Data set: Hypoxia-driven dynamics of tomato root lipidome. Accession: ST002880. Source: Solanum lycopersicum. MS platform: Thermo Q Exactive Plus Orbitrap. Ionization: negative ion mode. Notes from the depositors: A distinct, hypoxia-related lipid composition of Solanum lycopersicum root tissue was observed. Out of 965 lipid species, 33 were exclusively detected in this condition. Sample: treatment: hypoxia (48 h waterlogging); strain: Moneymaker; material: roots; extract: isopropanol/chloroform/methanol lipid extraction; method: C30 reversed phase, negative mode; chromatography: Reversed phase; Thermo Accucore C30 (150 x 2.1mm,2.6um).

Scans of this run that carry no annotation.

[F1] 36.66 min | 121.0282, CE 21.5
121.0283:100 94.0286:3 78.0302:2

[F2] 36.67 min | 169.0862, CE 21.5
125.0959:100 169.0860:37 125.0595:10 71.0486:9 97.0642:7 55.0174:3 83.0487:3 123.0798:3 76.0416:3 93.9438:3

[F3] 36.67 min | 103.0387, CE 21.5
57.0331:100 59.0487:24 103.0385:23 85.0284:5 74.8768:4

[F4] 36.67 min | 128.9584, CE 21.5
71.0176:100 85.0281:85 101.0228:36 91.9840:18

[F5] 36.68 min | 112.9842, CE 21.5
68.9943:100 112.9843:10 69.0537:5

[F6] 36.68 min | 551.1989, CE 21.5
112.9842:100 68.9942:11

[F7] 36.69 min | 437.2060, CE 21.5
112.9842:100 68.9942:10 69.4329:7

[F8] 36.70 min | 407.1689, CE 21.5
112.9843:100 68.9942:8 198.0749:3 315.9659:3 323.3809:3 104.9485:3 190.1768:3

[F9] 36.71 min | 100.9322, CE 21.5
100.9322:100 57.0330:2

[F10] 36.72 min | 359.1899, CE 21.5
69.0886:100 69.0928:40 233.1654:26 112.9842:14 295.1807:10 359.1882:9 326.7999:7 165.8775:7 62.0594:6 279.8217:6 58.9331:6 72.9893:6 201.0162:5 74.9487:5

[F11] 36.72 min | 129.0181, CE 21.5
85.0281:100 129.0181:53 101.0229:45 76.9465:21

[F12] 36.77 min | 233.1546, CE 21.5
233.1524:100 200.9395:32 201.9403:31 68.9985:30 138.9988:22 112.9841:9 159.8925:9 157.8841:8 188.9422:8 158.8924:6 200.8652:4 158.8828:4 201.8650:3 100.9243:2 176.9416:2 159.0645:2 145.9223:2 116.9192:1

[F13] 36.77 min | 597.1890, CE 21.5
158.9745:100 115.9194:46 100.9322:18 112.9843:14 505.5023:2 116.9274:2

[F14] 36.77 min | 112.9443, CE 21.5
68.9943:100 59.0488:2

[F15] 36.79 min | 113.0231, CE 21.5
68.9942:100 59.0488:2

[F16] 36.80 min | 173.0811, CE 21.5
173.0810:100 111.0801:53 112.9841:11 59.0123:7 129.0905:7 156.8942:6 155.8863:5 78.9529:4 129.0548:4 75.0067:3 116.9269:3 127.1121:3 104.9526:3 97.9166:2 53.0474:2

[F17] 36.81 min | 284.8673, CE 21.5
252.8772:100 112.9840:13 158.8894:10 284.8673:4 70.0867:2

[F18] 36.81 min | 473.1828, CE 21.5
112.9842:100 68.9942:11 430.8631:7 172.9747:5 204.1721:5 360.1424:5 114.8369:5

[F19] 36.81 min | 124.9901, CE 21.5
96.9586:100 124.9901:93

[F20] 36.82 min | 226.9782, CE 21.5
112.9842:100 68.9942:8

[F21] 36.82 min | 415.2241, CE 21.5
212.9100:100 213.9124:58 298.8503:33 200.8514:33 241.9128:31 112.9843:27 242.9130:22 328.8637:19 115.9193:17 199.8498:16 163.1232:16 117.9265:14 56.9653:14

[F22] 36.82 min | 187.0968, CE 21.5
187.0969:100 125.0958:49 159.8929:25 158.8920:20 143.8979:17 142.8970:14 99.9244:6 115.9191:3 141.1269:2 59.0125:2 126.0991:2 169.0864:2 143.0703:2 116.9270:2 125.0598:1 73.9495:1 114.0123:1 143.1073:1

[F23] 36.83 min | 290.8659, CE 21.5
258.8758:100 164.8883:11 290.8647:2 258.9047:2 112.9839:2

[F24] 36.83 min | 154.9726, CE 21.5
112.9843:100 60.9856:27 68.9943:19 58.9899:11 154.9727:4 101.0369:3 111.0802:3

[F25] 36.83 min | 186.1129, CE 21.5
186.1128:100 125.0959:60 158.8921:26 142.8969:17 99.9242:3 143.0696:3 112.9843:3 134.9435:2 142.0950:2 66.9643:2

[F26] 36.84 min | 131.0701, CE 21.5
87.0436:100 131.0700:68 113.9246:29 85.0643:26 99.9242:21 96.9150:11

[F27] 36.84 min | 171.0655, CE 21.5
112.9842:100 127.0752:92 171.0654:57 76.9562:54 74.9603:23 109.0645:15 68.9940:14 102.9556:11 117.0067:9 127.1119:8 111.0802:8 166.1646:7

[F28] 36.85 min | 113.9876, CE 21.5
68.9943:100 69.9976:88 113.9877:18 57.0329:5 59.0487:4 97.9298:2

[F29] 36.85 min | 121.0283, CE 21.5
121.0282:100 70.8870:12 94.0284:4 93.0330:2 73.9608:2 56.9606:2 60.8993:2

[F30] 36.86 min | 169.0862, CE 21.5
125.0959:100 169.0862:44 125.0596:8 71.0486:7 97.0643:6 83.0491:2

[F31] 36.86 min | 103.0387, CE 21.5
57.0331:100 59.0487:27 103.0387:19 59.0123:7 62.0313:4

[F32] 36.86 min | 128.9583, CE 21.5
85.0280:100 101.0230:33 55.9145:18

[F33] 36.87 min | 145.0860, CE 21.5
115.9193:100 100.9321:43 145.0860:27 101.0594:23 83.0487:21 99.0801:14 116.9195:13 116.9270:6 99.9244:5 111.9940:3

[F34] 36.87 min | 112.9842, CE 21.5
68.9943:100 112.9843:10 69.0550:7 59.0488:2

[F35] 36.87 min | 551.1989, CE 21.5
112.9842:100 68.9943:11

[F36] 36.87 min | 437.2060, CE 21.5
112.9842:100 68.9943:10

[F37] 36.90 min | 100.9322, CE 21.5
100.9322:100 79.0648:2

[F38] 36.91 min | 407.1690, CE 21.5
112.9843:100 69.5182:50 68.9943:7 155.7638:4 211.5528:4 106.3817:4 398.6016:4 62.8961:4 58.2424:3 126.1832:3 89.3194:3 60.7520:3 136.5587:3 97.2647:3 53.8392:3

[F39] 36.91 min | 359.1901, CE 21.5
69.0910:100 233.1654:14 112.9842:13 295.1805:6 268.7856:5 209.9124:4

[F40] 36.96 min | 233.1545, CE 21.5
233.1526:100 201.9403:32 200.9395:31 68.9992:31 138.9988:21 157.8842:9 158.8921:9 188.9418:9 159.8931:9 112.9840:7 200.8660:5 201.8650:3 158.8829:3 83.0486:2 137.0029:2 159.0650:2 144.9510:2 158.9299:1

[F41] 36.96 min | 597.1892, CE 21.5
158.9745:100 115.9194:48 100.9321:23 112.9840:11 546.0308:2 309.8995:2

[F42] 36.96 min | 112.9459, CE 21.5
68.9943:100 59.0488:2

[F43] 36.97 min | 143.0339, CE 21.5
113.9250:100 143.0341:92 61.9867:79 99.0435:70

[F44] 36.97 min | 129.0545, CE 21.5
85.0280:100 61.9870:54 129.0549:47 101.0231:46 123.9675:30

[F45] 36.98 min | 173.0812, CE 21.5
173.0811:100 111.0803:52 112.9842:11 59.0123:9 129.0545:6 76.9575:6 156.8938:4 155.8863:4 104.9524:3 145.0854:3 127.1118:3 78.9529:3 111.0441:3 145.8864:2 155.0702:2 146.1396:2 93.0866:2

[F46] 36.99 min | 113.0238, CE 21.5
68.9943:100 59.0488:2

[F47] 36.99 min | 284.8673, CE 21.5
252.8772:100 112.9845:12 158.8898:9 284.8690:3 227.2718:2 96.0149:2 177.8530:2

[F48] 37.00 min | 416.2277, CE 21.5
69.9320:100 212.9110:20 112.9842:10 272.0177:9 124.9038:8 60.0173:7

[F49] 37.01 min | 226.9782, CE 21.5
112.9843:100 68.9943:7

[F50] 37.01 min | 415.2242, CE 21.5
212.9097:100 213.9105:93 298.8492:44 242.9144:40 241.9143:34 199.8500:32 112.9842:32 200.8508:29 216.8451:26 144.9223:23 158.9745:23 345.8750:20 369.2173:19 214.9183:19 129.8509:17

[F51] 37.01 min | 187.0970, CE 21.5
187.0969:100 125.0959:47 159.8928:25 158.8920:21 143.8977:17 142.8970:11 99.9244:6 115.9194:4 126.0997:3 169.0859:3 125.0595:2 59.0122:2 116.9273:2 141.1270:2 179.2173:1 143.0700:1 73.0279:1 100.9324:1

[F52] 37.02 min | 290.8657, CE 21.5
258.8758:100 164.8876:9 112.9843:3 258.8476:3

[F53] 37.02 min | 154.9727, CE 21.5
112.9842:100 60.9856:28 68.9942:16 58.9899:11 111.0801:3 111.0438:2 154.9727:2

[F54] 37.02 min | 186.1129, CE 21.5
186.1127:100 125.0959:54 158.8921:24 142.8969:15 169.0860:3 97.0645:3 59.0121:2 128.1310:2 114.8777:2 142.0946:2 112.9846:2 153.1958:2

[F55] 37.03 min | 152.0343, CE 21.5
152.0342:100 122.0359:5 109.0278:4 120.8960:4 77.0432:3

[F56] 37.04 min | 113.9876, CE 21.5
68.9943:100 69.9976:83 113.9876:15 59.0487:5 57.0330:3 97.9299:2

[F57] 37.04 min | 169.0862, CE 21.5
125.0959:100 169.0862:39 125.0595:10 71.0487:9 123.0806:5 97.0643:4 126.0997:4 83.0489:3 127.1539:3 60.0196:2

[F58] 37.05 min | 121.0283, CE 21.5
121.0282:100 94.0284:3 114.8914:2

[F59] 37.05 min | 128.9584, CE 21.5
85.0280:100 101.0230:32 103.1360:19

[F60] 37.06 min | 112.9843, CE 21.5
68.9943:100 112.9843:10 69.0528:4 59.0487:2
